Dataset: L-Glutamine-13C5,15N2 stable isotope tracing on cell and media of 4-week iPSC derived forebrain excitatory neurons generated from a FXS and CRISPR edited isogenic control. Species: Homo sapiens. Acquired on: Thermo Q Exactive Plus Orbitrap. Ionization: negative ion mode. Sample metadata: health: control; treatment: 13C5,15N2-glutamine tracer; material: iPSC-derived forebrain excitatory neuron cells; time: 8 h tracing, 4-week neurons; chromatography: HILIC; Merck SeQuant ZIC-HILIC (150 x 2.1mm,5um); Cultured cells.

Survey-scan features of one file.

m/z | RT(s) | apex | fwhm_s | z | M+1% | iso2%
164.065 | 444 | 1.1e5 | 7 | - | - | -
251.004 | 444 | 1.1e5 | 7 | - | - | -
160.069 | 444 | 1.0e5 | 11 | - | - | -
364.890 | 444 | 9.6e4 | 7 | - | - | -
257.080 | 444 | 9.5e4 | 6 | - | - | -
137.071 | 444 | 9.5e4 | 9 | - | - | -
137.054 | 444 | 9.4e4 | 14 | - | - | -
252.089 | 444 | 8.8e4 | 6 | - | - | -
390.982 | 444 | 1.2e5 | 9 | - | - | -
117.020 | 445 | 3.4e5 | 13 | - | - | -
126.935 | 445 | 2.8e5 | 131 | - | - | -
107.037 | 445 | 2.7e5 | 19 | - | - | -
241.084 | 445 | 2.5e5 | 7 | - | - | -
227.069 | 445 | 1.5e5 | 9 | - | - | -
123.030 | 445 | 1.3e5 | 19 | - | - | -
133.065 | 445 | 1.0e5 | 9 | - | - | -
138.019 | 445 | 9.4e4 | 6 | - | - | -
278.125 | 445 | 8.7e4 | 11 | - | - | -
371.137 | 446 | 3.1e5 | 6 | 1 | 8 | -
192.066 | 446 | 2.1e5 | 14 | - | - | -
380.089 | 446 | 1.5e5 | 8 | - | - | -
319.007 | 446 | 1.1e5 | 11 | - | - | -
381.085 | 447 | 5.4e5 | 9 | 1 | 19 | 9
383.047 | 447 | 1.9e5 | 6 | - | - | -
396.021 | 447 | 1.7e5 | 8 | - | - | -
472.185 | 447 | 1.0e5 | 6 | - | - | -
607.204 | 447 | 8.6e4 | 10 | - | - | -
195.810 | 448 | 7.0e5 | 21 | - | - | -
199.804 | 448 | 4.7e5 | 21 | - | - | -
384.078 | 448 | 1.6e5 | 13 | - | - | -
398.018 | 448 | 1.5e5 | 7 | - | - | -
470.169 | 449 | 5.2e5 | 8 | 1 | 22 | -
563.231 | 449 | 1.5e5 | 3 | - | - | -
469.173 | 449 | 1.3e5 | 9 | - | - | -
494.114 | 449 | 1.0e5 | 6 | - | - | -
119.043 | 449 | 1.0e5 | 11 | - | - | -
369.121 | 451 | 3.7e5 | 10 | - | - | -
282.120 | 451 | 3.0e5 | 16 | 1 | 17 | -
158.081 | 451 | 2.9e5 | 40 | - | - | -
143.070 | 451 | 1.6e5 | 109 | - | - | -
